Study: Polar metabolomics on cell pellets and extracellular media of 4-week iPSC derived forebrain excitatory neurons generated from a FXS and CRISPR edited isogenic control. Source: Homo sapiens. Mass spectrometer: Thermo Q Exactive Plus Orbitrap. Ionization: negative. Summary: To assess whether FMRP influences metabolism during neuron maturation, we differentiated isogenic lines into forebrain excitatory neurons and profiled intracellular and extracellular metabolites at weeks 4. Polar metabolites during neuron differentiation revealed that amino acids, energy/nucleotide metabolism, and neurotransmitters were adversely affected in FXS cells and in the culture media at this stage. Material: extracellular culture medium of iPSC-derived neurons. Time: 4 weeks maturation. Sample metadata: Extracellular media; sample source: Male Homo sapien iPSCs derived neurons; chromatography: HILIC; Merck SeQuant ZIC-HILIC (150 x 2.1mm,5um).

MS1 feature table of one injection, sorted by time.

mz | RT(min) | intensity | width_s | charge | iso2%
95.013 | 9.40 | 2.3e5 | 24 | - | -
114.018 | 9.40 | 2.3e5 | 24 | - | -
297.009 | 9.42 | 7.9e5 | 26 | - | -
374.987 | 9.42 | 5.9e5 | 29 | - | -
603.091 | 9.42 | 5.2e5 | 19 | - | -
397.068 | 9.42 | 4.5e5 | 19 | - | -
425.035 | 9.42 | 3.2e5 | 22 | - | -
841.111 | 9.42 | 2.9e5 | 22 | 1 | -
73.028 | 9.45 | 2.8e5 | 37 | - | -
429.034 | 9.45 | 2.3e5 | 19 | - | -
85.028 | 9.47 | 7.7e5 | 23 | - | -
388.082 | 9.47 | 4.1e5 | 23 | - | -
71.012 | 9.47 | 3.9e5 | 7 | - | -
114.027 | 9.47 | 2.7e5 | 24 | - | -
136.051 | 9.50 | 6.8e5 | 6 | - | -
163.024 | 9.50 | 6.4e5 | 29 | - | -
193.047 | 9.50 | 2.3e5 | 12 | - | -
335.043 | 9.57 | 3.0e5 | 7 | 1 | 3
179.055 | 9.59 | 1.4e6 | 13 | 1 | -
83.024 | 9.59 | 1.4e6 | 7 | - | -
312.995 | 9.59 | 8.3e5 | 12 | - | -
115.002 | 9.59 | 6.8e5 | 14 | - | -
291.013 | 9.59 | 3.2e5 | 12 | 1 | -
280.068 | 9.64 | 1.2e6 | 13 | 1 | 2
193.026 | 9.64 | 2.3e5 | 7 | - | -
250.057 | 9.69 | 2.9e5 | 13 | 1 | 2
78.958 | 9.71 | 1.1e6 | 12 | - | -
194.946 | 9.76 | 2.6e5 | 30 | - | -
119.034 | 9.76 | 2.5e5 | 14 | - | -
216.928 | 9.81 | 3.8e5 | 48 | - | -
252.924 | 9.81 | 2.4e5 | 27 | - | -
148.051 | 9.83 | 1.3e6 | 7 | - | -
135.029 | 9.83 | 1.3e6 | 13 | - | -
136.051 | 9.83 | 1.3e6 | 7 | - | -
131.035 | 9.83 | 1.3e6 | 6 | - | -
92.024 | 9.83 | 1.2e6 | 7 | - | -
122.035 | 9.83 | 1.2e6 | 7 | - | -
163.062 | 9.83 | 9.8e5 | 7 | - | -
108.019 | 9.83 | 7.6e5 | 6 | - | -
107.024 | 9.83 | 7.6e5 | 6 | - | -
159.067 | 9.83 | 7.4e5 | 7 | - | -
86.023 | 9.83 | 7.0e5 | 39 | - | -
90.008 | 9.83 | 7.0e5 | 9 | - | -
175.062 | 9.83 | 6.4e5 | 7 | - | -
110.035 | 9.83 | 6.3e5 | 7 | - | -
93.008 | 9.83 | 5.9e5 | 6 | - | -
125.035 | 9.83 | 5.1e5 | 9 | - | -
149.046 | 9.83 | 4.9e5 | 7 | - | -
187.062 | 9.83 | 4.4e5 | 7 | - | -
177.077 | 9.83 | 4.3e5 | 7 | - | -
189.078 | 9.83 | 4.2e5 | 16 | - | -
172.062 | 9.83 | 3.8e5 | 9 | - | -
173.046 | 9.83 | 3.3e5 | 7 | - | -
119.024 | 9.83 | 3.3e5 | 7 | - | -
146.035 | 9.83 | 3.3e5 | 7 | - | -
116.024 | 9.83 | 3.1e5 | 7 | - | -
152.046 | 9.83 | 3.1e5 | 7 | - | -
198.078 | 9.83 | 3.1e5 | 16 | - | -
190.073 | 9.83 | 2.5e5 | 7 | - | -
138.030 | 9.83 | 2.5e5 | 7 | - | -
188.057 | 9.83 | 2.5e5 | 7 | - | -
216.089 | 9.83 | 2.4e5 | 16 | - | -
150.030 | 9.83 | 2.4e5 | 6 | - | -
184.062 | 9.83 | 2.4e5 | 9 | - | -
140.045 | 9.83 | 2.4e5 | 6 | - | -
120.019 | 9.83 | 2.3e5 | 6 | - | -
214.073 | 9.83 | 2.3e5 | 7 | - | -
110.043 | 9.83 | 2.1e5 | 9 | - | -
174.946 | 9.86 | 5.2e5 | 36 | - | -
170.996 | 9.86 | 2.2e5 | 78 | - | -
325.185 | 9.95 | 3.0e5 | 62 | - | -
263.125 | 9.98 | 6.9e5 | 13 | 1 | 1
132.056 | 10.00 | 1.3e6 | 7 | 1 | -
145.051 | 10.00 | 1.1e6 | 6 | - | -
131.035 | 10.00 | 8.1e5 | 6 | - | -
148.051 | 10.00 | 7.5e5 | 7 | - | -
118.040 | 10.00 | 6.9e5 | 6 | - | -
122.035 | 10.00 | 6.5e5 | 7 | - | -
134.035 | 10.00 | 6.2e5 | 6 | - | -
136.051 | 10.00 | 6.1e5 | 6 | - | -
130.040 | 10.00 | 6.0e5 | 6 | - | -
157.051 | 10.00 | 5.9e5 | 6 | - | -
121.051 | 10.00 | 5.6e5 | 7 | - | -
171.067 | 10.00 | 5.2e5 | 6 | - | -
133.051 | 10.00 | 4.9e5 | 6 | - | -
163.061 | 10.00 | 4.8e5 | 7 | - | -
90.008 | 10.00 | 4.2e5 | 6 | - | -
150.066 | 10.00 | 4.2e5 | 7 | - | -
159.067 | 10.00 | 4.0e5 | 6 | - | -
147.067 | 10.00 | 3.8e5 | 7 | - | -
175.062 | 10.00 | 3.6e5 | 6 | - | -
107.024 | 10.00 | 3.5e5 | 7 | - | -
186.078 | 10.00 | 3.5e5 | 6 | - | -
162.066 | 10.00 | 3.3e5 | 6 | - | -
93.008 | 10.00 | 3.2e5 | 4 | - | -
189.078 | 10.00 | 3.0e5 | 6 | - | -
173.046 | 10.00 | 2.7e5 | 6 | - | -
202.073 | 10.00 | 2.5e5 | 4 | - | -
172.062 | 10.00 | 2.5e5 | 6 | - | -
187.062 | 10.00 | 2.4e5 | 6 | - | -
160.051 | 10.00 | 2.4e5 | 6 | - | -
137.035 | 10.00 | 2.4e5 | 7 | - | -
177.077 | 10.00 | 2.4e5 | 6 | - | -
198.078 | 10.00 | 2.4e5 | 6 | - | -
119.024 | 10.00 | 2.4e5 | 6 | - | -
146.035 | 10.00 | 2.3e5 | 6 | - | -
144.056 | 10.00 | 2.2e5 | 6 | - | -
149.046 | 10.00 | 2.2e5 | 6 | - | -
133.040 | 10.00 | 2.2e5 | 6 | - | -
146.071 | 10.00 | 2.1e5 | 7 | - | -
92.024 | 10.03 | 6.3e5 | 7 | - | -
281.108 | 10.03 | 3.4e5 | 29 | 1 | -
108.019 | 10.03 | 3.2e5 | 6 | - | -
263.098 | 10.03 | 2.8e5 | 30 | 1 | -
213.985 | 10.03 | 2.6e5 | 12 | - | -
91.029 | 10.07 | 6.1e5 | 7 | - | -
425.081 | 10.19 | 4.0e5 | 11 | 1 | 8
76.969 | 10.24 | 5.8e5 | 85 | - | -
199.969 | 10.24 | 5.1e5 | 12 | - | -
219.562 | 10.27 | 2.9e5 | 12 | - | -
86.023 | 10.32 | 4.5e5 | 6 | - | -
154.946 | 10.39 | 3.2e5 | 42 | - | -
172.957 | 10.41 | 1.0e6 | 44 | - | -
91.029 | 10.46 | 1.4e6 | 9 | - | -
131.035 | 10.46 | 9.2e5 | 6 | - | -
321.131 | 10.46 | 8.4e5 | 12 | 1 | -
136.051 | 10.46 | 7.9e5 | 6 | - | -
209.030 | 10.53 | 6.0e5 | 16 | 1 | -
165.040 | 10.56 | 1.2e6 | 19 | - | -
313.004 | 10.56 | 7.3e5 | 14 | 1 | -
136.051 | 10.56 | 4.8e5 | 6 | - | -
288.950 | 10.61 | 7.3e5 | 9 | - | -
210.972 | 10.61 | 3.8e5 | 9 | - | -
191.019 | 10.65 | 1.0e6 | 14 | 1 | -
390.982 | 10.65 | 2.7e5 | 10 | 1 | 3
332.969 | 10.66 | 3.5e5 | 10 | 1 | -
138.970 | 10.68 | 4.2e5 | 33 | - | -
93.008 | 10.70 | 8.8e5 | 9 | - | -
352.959 | 10.70 | 6.5e5 | 7 | 1 | -
118.941 | 10.70 | 5.0e5 | 17 | - | -
117.020 | 10.70 | 3.6e5 | 6 | - | -
174.937 | 10.75 | 1.4e6 | 16 | - | -
108.019 | 10.75 | 1.1e6 | 9 | - | -
218.905 | 10.75 | 2.4e5 | 16 | - | -
97.958 | 10.77 | 5.9e5 | 12 | - | -
98.963 | 10.77 | 5.8e5 | 12 | - | -
176.916 | 10.80 | 3.4e5 | 12 | - | -
195.926 | 10.80 | 3.2e5 | 9 | - | -
196.931 | 10.80 | 3.2e5 | 12 | - | -
314.865 | 10.80 | 2.1e5 | 12 | 1 | 38
228.089 | 10.82 | 6.5e5 | 10 | - | -
225.089 | 10.82 | 5.5e5 | 13 | - | -
226.073 | 10.82 | 3.8e5 | 6 | - | -
243.100 | 10.82 | 3.6e5 | 10 | - | -
229.084 | 10.82 | 3.5e5 | 6 | 1 | -
241.084 | 10.82 | 3.4e5 | 10 | 1 | -
227.105 | 10.82 | 3.1e5 | 5 | - | -
242.105 | 10.82 | 3.0e5 | 6 | 1 | -
244.084 | 10.82 | 2.6e5 | 10 | - | -
253.085 | 10.82 | 2.4e5 | 13 | - | -
267.100 | 10.82 | 2.3e5 | 10 | - | -
269.116 | 10.82 | 2.2e5 | 6 | 1 | -
223.073 | 10.82 | 2.2e5 | 13 | - | -
227.068 | 10.82 | 2.2e5 | 10 | - | -
258.100 | 10.82 | 2.1e5 | 10 | - | -
255.100 | 10.83 | 3.6e5 | 10 | - | -
237.089 | 10.83 | 3.5e5 | 13 | 1 | 4
240.089 | 10.83 | 3.1e5 | 10 | 1 | 5
252.100 | 10.83 | 2.3e5 | 6 | - | -
82.040 | 10.85 | 1.4e6 | 16 | - | -
189.077 | 10.85 | 1.3e6 | 13 | - | -
110.035 | 10.85 | 1.3e6 | 13 | - | -
172.062 | 10.85 | 1.2e6 | 13 | 1 | -
144.056 | 10.85 | 1.2e6 | 13 | - | -
160.051 | 10.85 | 1.2e6 | 13 | - | -
187.062 | 10.85 | 1.2e6 | 13 | - | -
116.024 | 10.85 | 1.1e6 | 13 | - | -
149.046 | 10.85 | 1.1e6 | 13 | - | -
146.035 | 10.85 | 1.1e6 | 13 | - | -
86.023 | 10.85 | 1.1e6 | 19 | - | -
125.034 | 10.85 | 1.1e6 | 13 | - | -
177.077 | 10.85 | 1.1e6 | 13 | - | -
202.073 | 10.85 | 1.0e6 | 13 | - | -
198.078 | 10.85 | 1.0e6 | 13 | - | -
161.046 | 10.85 | 1.0e6 | 13 | - | -
146.071 | 10.85 | 1.0e6 | 13 | 1 | 14
173.046 | 10.85 | 9.9e5 | 13 | - | -
119.024 | 10.85 | 9.9e5 | 13 | - | -
138.066 | 10.85 | 9.8e5 | 14 | - | -
137.035 | 10.85 | 9.7e5 | 13 | - | -
173.082 | 10.85 | 9.5e5 | 13 | - | -
152.046 | 10.85 | 8.8e5 | 13 | - | -
111.055 | 10.85 | 8.5e5 | 14 | - | -
111.019 | 10.85 | 8.4e5 | 14 | - | -
216.089 | 10.85 | 8.3e5 | 13 | - | -
164.046 | 10.85 | 8.1e5 | 13 | - | -
94.003 | 10.85 | 7.9e5 | 6 | - | -
117.020 | 10.85 | 7.8e5 | 6 | - | -
123.019 | 10.85 | 7.7e5 | 13 | - | -
150.030 | 10.85 | 7.3e5 | 13 | - | -
